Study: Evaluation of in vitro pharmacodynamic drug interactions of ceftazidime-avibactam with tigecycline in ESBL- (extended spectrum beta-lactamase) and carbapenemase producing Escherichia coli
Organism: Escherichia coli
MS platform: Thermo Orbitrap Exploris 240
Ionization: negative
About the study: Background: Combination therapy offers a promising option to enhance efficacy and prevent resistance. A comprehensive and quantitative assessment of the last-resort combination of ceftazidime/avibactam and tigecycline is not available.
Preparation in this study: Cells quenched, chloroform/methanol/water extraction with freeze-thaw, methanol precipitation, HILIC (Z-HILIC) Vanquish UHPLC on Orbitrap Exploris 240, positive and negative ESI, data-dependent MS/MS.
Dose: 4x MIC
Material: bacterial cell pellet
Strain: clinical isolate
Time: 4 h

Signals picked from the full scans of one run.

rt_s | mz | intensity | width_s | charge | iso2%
1140 | 161.0835 | 1.6e5 | 4 | - | -
1140 | 200.0944 | 1.5e5 | 5 | - | -
1140 | 202.0737 | 1.5e5 | 5 | - | -
1140 | 212.0944 | 1.5e5 | 7 | - | -
1140 | 187.0628 | 1.5e5 | 4 | - | -
1140 | 190.0737 | 1.4e5 | 5 | - | -
1140 | 69.0095 | 1.4e5 | 5 | - | -
1140 | 161.0472 | 1.4e5 | 5 | - | -
1140 | 163.9085 | 1.3e5 | 6 | - | -
1140 | 81.0459 | 1.3e5 | 4 | - | -
1140 | 169.0522 | 1.2e5 | 3 | - | -
1140 | 121.0409 | 1.2e5 | 4 | - | -
1140 | 206.9328 | 1.2e5 | 6 | - | -
1140 | 216.0893 | 1.2e5 | 5 | - | -
1140 | 93.0095 | 1.2e5 | 5 | - | -
1140 | 173.0471 | 1.2e5 | 4 | - | -
1140 | 160.0519 | 1.2e5 | 5 | - | -
1140 | 214.0737 | 1.1e5 | 3 | - | -
1140 | 164.0468 | 1.1e5 | 5 | - | -
1140 | 239.1053 | 1.1e5 | 8 | - | -
1140 | 196.0631 | 1.0e5 | 5 | - | -
1140 | 188.0944 | 1.0e5 | 6 | - | -
1140 | 156.0570 | 1.0e5 | 5 | - | -
1140 | 142.0413 | 9.9e4 | 3 | - | -
1140 | 160.0631 | 9.7e4 | 4 | - | -
1140 | 201.0784 | 9.2e4 | 6 | - | -
1140 | 158.0475 | 9.1e4 | 3 | - | -
1140 | 143.0365 | 8.9e4 | 4 | - | -
1140 | 117.0208 | 8.8e4 | 5 | - | -
1140 | 165.0784 | 8.7e4 | 5 | - | -
1140 | 178.0624 | 8.5e4 | 7 | - | -
1140 | 174.0675 | 8.4e4 | 5 | - | -
1140 | 211.0739 | 8.4e4 | 5 | - | -
1140 | 125.0358 | 8.4e4 | 6 | - | -
1140 | 188.0581 | 8.2e4 | 6 | - | -
1140 | 227.1053 | 8.1e4 | 4 | - | -
1140 | 224.0944 | 8.1e4 | 7 | - | -
1140 | 223.0740 | 8.0e4 | 4 | - | -
1140 | 155.0365 | 7.9e4 | 6 | - | -
1140 | 182.0475 | 7.9e4 | 6 | - | -
1140 | 174.0787 | 7.8e4 | 5 | - | -
1140 | 135.0678 | 7.8e4 | 4 | - | -
1140 | 255.1002 | 7.5e4 | 12 | - | -
1144 | 61.0182 | 2.1e6 | 6 | - | -
1144 | 90.0099 | 1.8e5 | 2 | - | -
1146 | 136.8634 | 2.3e5 | 10 | - | -
1146 | 252.1005 | 8.9e4 | 6 | - | -
1146 | 277.0096 | 7.6e4 | 14 | - | -
1147 | 90.0099 | 2.1e5 | 2 | - | -
1147 | 688.4913 | 1.1e5 | 29 | - | -
1150 | 73.0296 | 7.0e5 | 23 | - | -
1154 | 136.8634 | 2.2e5 | 4 | - | -
1154 | 83.0252 | 2.1e6 | 12 | - | -
1154 | 228.0892 | 1.4e5 | 3 | - | -
1154 | 160.0519 | 1.3e5 | 9 | - | -
1154 | 251.1053 | 1.1e5 | 17 | - | -
1154 | 266.1162 | 1.0e5 | 6 | - | -
1154 | 197.0835 | 9.2e4 | 3 | - | -
1154 | 195.0678 | 7.8e4 | 16 | - | -
1154 | 222.0787 | 7.7e4 | 18 | - | -
1155 | 90.0099 | 2.6e5 | 3 | - | -
1155 | 66.0098 | 2.3e5 | 3 | - | -
1155 | 69.0095 | 1.4e5 | 6 | - | -
1157 | 136.8634 | 2.2e5 | 5 | - | -
1160 | 73.0296 | 6.9e5 | 5 | - | -
1160 | 183.0678 | 1.8e5 | 6 | - | -
1160 | 224.0944 | 9.8e4 | 7 | - | -
1160 | 203.0940 | 8.0e4 | 9 | - | -
1161 | 196.0631 | 1.5e5 | 5 | - | -
1161 | 174.0787 | 1.2e5 | 10 | - | -
1161 | 277.0095 | 9.2e4 | 12 | - | -
1162 | 73.0296 | 7.6e5 | 3 | - | -
1162 | 203.9397 | 1.7e5 | 49 | - | -
1163 | 83.0252 | 2.0e6 | 9 | - | -
1164 | 117.0208 | 1.3e5 | 7 | - | -
1164 | 93.0095 | 1.2e5 | 5 | - | -
1164 | 116.9346 | 1.1e5 | 6 | - | -
1164 | 90.0099 | 2.5e5 | 4 | - | -
1164 | 149.0471 | 1.3e5 | 5 | - | -
1164 | 121.0409 | 1.0e5 | 6 | - | -
1164 | 135.0566 | 8.2e4 | 5 | - | -
1164 | 164.0832 | 8.2e4 | 6 | - | -
1165 | 91.0303 | 1.3e6 | 6 | - | -
1165 | 107.0364 | 1.3e6 | 5 | - | -
1165 | 145.0522 | 1.1e6 | 5 | 1 | -
1165 | 132.0569 | 9.2e5 | 5 | - | -
1165 | 171.0678 | 7.2e5 | 7 | - | -
1165 | 130.0412 | 6.8e5 | 5 | - | -
1165 | 92.0255 | 6.5e5 | 6 | - | -
1165 | 157.0522 | 6.4e5 | 5 | - | -
1165 | 159.0679 | 6.1e5 | 5 | 1 | -
1165 | 120.0569 | 6.1e5 | 6 | - | -
1165 | 186.0787 | 5.1e5 | 7 | - | -
1165 | 131.0365 | 4.9e5 | 5 | 1 | -
1165 | 105.0460 | 4.5e5 | 4 | - | -
1165 | 65.9986 | 4.0e5 | 5 | - | -
1165 | 123.0566 | 3.7e5 | 6 | - | -
1165 | 148.0519 | 3.5e5 | 6 | - | -
1165 | 134.0362 | 3.3e5 | 6 | - | -
1165 | 147.0678 | 3.1e5 | 6 | - | -
1165 | 110.0361 | 3.0e5 | 6 | - | -
1165 | 173.0835 | 3.0e5 | 6 | - | -
1165 | 198.0787 | 3.0e5 | 7 | - | -
1165 | 122.0362 | 3.0e5 | 5 | - | -
1165 | 138.0675 | 2.9e5 | 4 | - | -
1165 | 144.0569 | 2.4e5 | 6 | - | -
1165 | 225.0896 | 2.4e5 | 6 | - | -
1165 | 161.0835 | 2.4e5 | 4 | - | -
1165 | 200.0944 | 2.1e5 | 6 | - | -
1165 | 96.0568 | 2.1e5 | 5 | - | -
1165 | 189.0784 | 2.1e5 | 7 | - | -
1165 | 177.0784 | 2.1e5 | 7 | - | -
1165 | 116.0256 | 1.9e5 | 5 | - | -
1165 | 184.0631 | 1.9e5 | 6 | - | -
1165 | 212.0944 | 1.9e5 | 6 | - | -
1165 | 104.0256 | 1.8e5 | 5 | - | -
1165 | 108.0205 | 1.8e5 | 5 | - | -
1165 | 210.0787 | 1.7e5 | 6 | - | -
1165 | 81.0459 | 1.7e5 | 4 | - | -
1165 | 187.0628 | 1.4e5 | 6 | - | -
1165 | 202.0737 | 1.4e5 | 5 | - | -
1165 | 214.0737 | 1.2e5 | 6 | - | -
1165 | 252.1005 | 1.1e5 | 5 | - | -
1165 | 239.1053 | 1.0e5 | 6 | - | -
1165 | 165.0784 | 1.0e5 | 6 | - | -
1165 | 191.0941 | 9.1e4 | 14 | - | -
1165 | 223.0740 | 8.5e4 | 4 | - | -
1165 | 227.1053 | 8.4e4 | 6 | - | -
1167 | 73.0296 | 7.7e5 | 9 | - | -
1167 | 205.9376 | 8.7e4 | 22 | - | -
1169 | 92.0255 | 7.4e5 | 5 | - | -
1169 | 90.0099 | 3.0e5 | 4 | - | -
1169 | 164.0468 | 1.2e5 | 12 | - | -
1169 | 121.0409 | 1.2e5 | 5 | - | -
1169 | 89.0146 | 8.5e4 | 9 | - | -
1170 | 66.0098 | 4.3e5 | 4 | - | -
1170 | 136.8634 | 2.2e5 | 12 | - | -
1170 | 154.9427 | 1.4e5 | 4 | - | -
1170 | 119.0252 | 8.1e4 | 17 | - | -
1171 | 61.9884 | 2.3e6 | 3 | - | -
1173 | 109.0408 | 1.6e6 | 11 | - | -
1173 | 107.0364 | 1.2e6 | 11 | 1 | -
1173 | 145.0521 | 1.1e6 | 2 | - | -
1173 | 132.0569 | 8.4e5 | 11 | - | -
1173 | 130.0412 | 7.5e5 | 2 | - | -
1173 | 131.0365 | 5.5e5 | 2 | - | -
1173 | 118.0412 | 5.3e5 | 2 | - | -
1173 | 133.0521 | 5.0e5 | 11 | - | -
1173 | 82.0299 | 4.9e5 | 11 | - | -
1173 | 105.0460 | 4.3e5 | 2 | - | -
1173 | 148.0518 | 3.9e5 | 2 | - | -
1173 | 147.0678 | 3.3e5 | 2 | - | -
1173 | 110.0361 | 3.1e5 | 11 | - | -
1173 | 144.0569 | 2.8e5 | 11 | - | -
1173 | 122.0362 | 2.7e5 | 11 | - | -
1173 | 104.0256 | 2.4e5 | 2 | - | -
1173 | 116.0256 | 2.4e5 | 11 | - | -
1173 | 96.0568 | 2.1e5 | 11 | - | -
1173 | 108.0568 | 2.1e5 | 11 | - | -
1173 | 117.0207 | 1.3e5 | 4 | - | -
1175 | 237.0896 | 1.7e5 | 8 | - | -
1175 | 239.1053 | 1.5e5 | 5 | - | -
1175 | 196.0631 | 1.4e5 | 6 | - | -
1175 | 211.0739 | 1.1e5 | 11 | - | -
1175 | 227.1053 | 9.0e4 | 7 | - | -
1175 | 137.0358 | 1.1e5 | 5 | - | -
1176 | 65.9986 | 3.3e5 | 11 | - | -
1176 | 66.0098 | 3.2e5 | 3 | - | -
1176 | 121.0521 | 2.8e5 | 11 | - | -
1176 | 150.0675 | 2.8e5 | 11 | - | -
1176 | 107.0252 | 2.2e5 | 11 | - | -
1176 | 81.0459 | 1.6e5 | 11 | - | -
1177 | 146.0726 | 1.4e5 | 9 | - | -
1177 | 169.0522 | 1.2e5 | 10 | - | -
1177 | 224.0944 | 9.2e4 | 5 | - | -
1177 | 243.1001 | 8.3e4 | 8 | - | -
1178 | 61.0182 | 2.1e6 | 19 | - | -
1179 | 90.0099 | 3.0e5 | 6 | - | -
1179 | 108.0205 | 1.6e5 | 11 | - | -
1179 | 117.0208 | 1.0e5 | 4 | - | -
1181 | 73.0296 | 8.5e5 | 8 | - | -
1183 | 136.8634 | 2.0e5 | 11 | - | -
1185 | 107.0364 | 1.0e6 | 4 | - | -
1185 | 145.0521 | 8.6e5 | 4 | - | -
1185 | 132.0569 | 7.8e5 | 4 | - | -
1185 | 107.0445 | 7.0e5 | 4 | - | -
1185 | 130.0412 | 5.5e5 | 4 | - | -
1185 | 131.0364 | 4.2e5 | 4 | - | -
1185 | 148.0518 | 3.2e5 | 4 | - | -
1185 | 147.0678 | 2.9e5 | 4 | - | -
1185 | 108.0568 | 1.6e5 | 4 | - | -
1185 | 146.0725 | 1.5e5 | 4 | - | -
1185 | 107.0381 | 1.3e5 | 4 | - | -
1189 | 136.8634 | 2.0e5 | 6 | - | -
1189 | 83.0251 | 2.1e6 | 2 | - | -
1189 | 149.0470 | 1.3e5 | 4 | - | -
1190 | 61.0182 | 2.1e6 | 4 | - | -
1190 | 201.0784 | 9.5e4 | 9 | - | -
1190 | 195.9692 | 7.7e4 | 3 | - | -
1191 | 107.0364 | 1.1e6 | 4 | - | -
1191 | 145.0522 | 8.7e5 | 4 | - | -
1191 | 130.0412 | 6.3e5 | 2 | - | -
1191 | 118.0412 | 5.1e5 | 4 | - | -
1191 | 131.0365 | 4.6e5 | 4 | - | -
1191 | 105.0460 | 4.3e5 | 2 | - | -
1191 | 90.0099 | 3.8e5 | 2 | - | -
1191 | 65.9986 | 3.7e5 | 4 | - | -
1191 | 66.0098 | 3.5e5 | 4 | - | -
1191 | 147.0678 | 3.3e5 | 2 | - | -
1191 | 150.0675 | 3.1e5 | 2 | - | -
1191 | 134.0362 | 3.0e5 | 4 | - | -
1191 | 144.0569 | 2.5e5 | 4 | - | -
1191 | 116.0256 | 2.4e5 | 5 | - | -
1191 | 104.0256 | 2.3e5 | 2 | - | -
1191 | 96.0568 | 2.2e5 | 4 | - | -
1191 | 108.0205 | 1.6e5 | 4 | - | -
1191 | 93.0095 | 1.5e5 | 2 | - | -
1191 | 121.0409 | 1.4e5 | 2 | - | -
1191 | 135.0678 | 7.7e4 | 5 | - | -
1192 | 73.0296 | 9.5e5 | 5 | - | -
1192 | 121.0296 | 9.0e4 | 10 | - | -
1194 | 136.8634 | 1.9e5 | 9 | - | -
1194 | 211.0739 | 9.3e4 | 8 | - | -
1195 | 109.0408 | 2.0e6 | 3 | 1 | -
1195 | 91.0303 | 1.6e6 | 3 | 1 | -
1195 | 107.0364 | 1.5e6 | 3 | - | -
1195 | 145.0522 | 1.3e6 | 3 | 1 | -
1195 | 132.0569 | 1.0e6 | 3 | - | -
1195 | 124.0518 | 8.6e5 | 4 | - | -
1195 | 68.0143 | 8.1e5 | 6 | - | -
1195 | 130.0413 | 7.9e5 | 3 | - | -
1195 | 120.0569 | 7.3e5 | 3 | - | -
1195 | 157.0522 | 6.9e5 | 6 | - | -
1195 | 118.0412 | 6.4e5 | 3 | 1 | -
1195 | 159.0679 | 6.2e5 | 5 | - | -
1195 | 186.0788 | 6.2e5 | 6 | - | -
1195 | 133.0522 | 6.1e5 | 3 | - | -
1195 | 131.0365 | 6.0e5 | 3 | - | -
1195 | 105.0460 | 5.0e5 | 3 | - | -
1195 | 148.0519 | 4.5e5 | 4 | - | -
1195 | 147.0678 | 4.2e5 | 3 | - | -
1195 | 97.0409 | 4.2e5 | 3 | - | -
1195 | 123.0566 | 4.1e5 | 4 | - | -
1195 | 136.0518 | 4.0e5 | 4 | - | -
1195 | 150.0675 | 3.8e5 | 3 | - | -
1195 | 110.0361 | 3.4e5 | 4 | - | -
1195 | 144.0569 | 3.4e5 | 3 | - | -
1195 | 173.0835 | 3.1e5 | 6 | - | -
1195 | 138.0675 | 3.1e5 | 3 | - | -
1195 | 104.0256 | 2.8e5 | 3 | - | -
1195 | 134.0726 | 2.6e5 | 4 | - | -
1195 | 96.0568 | 2.5e5 | 3 | - | -
1195 | 108.0569 | 2.2e5 | 4 | - | -
1195 | 81.0459 | 1.8e5 | 3 | - | -
1195 | 108.0205 | 1.7e5 | 4 | - | -
1195 | 184.0631 | 1.7e5 | 7 | - | -
1195 | 146.0726 | 1.6e5 | 4 | - | -
1195 | 116.9346 | 1.5e5 | 4 | - | -
1195 | 188.0944 | 1.3e5 | 16 | - | -
1195 | 165.0784 | 1.2e5 | 6 | - | -
1195 | 84.0285 | 9.2e4 | 5 | - | -
1195 | 172.0712 | 8.0e4 | 6 | - | -
1195 | 143.0366 | 7.7e4 | 4 | - | -
1196 | 90.0099 | 3.7e5 | 3 | - | -
1196 | 66.0098 | 3.6e5 | 3 | - | -
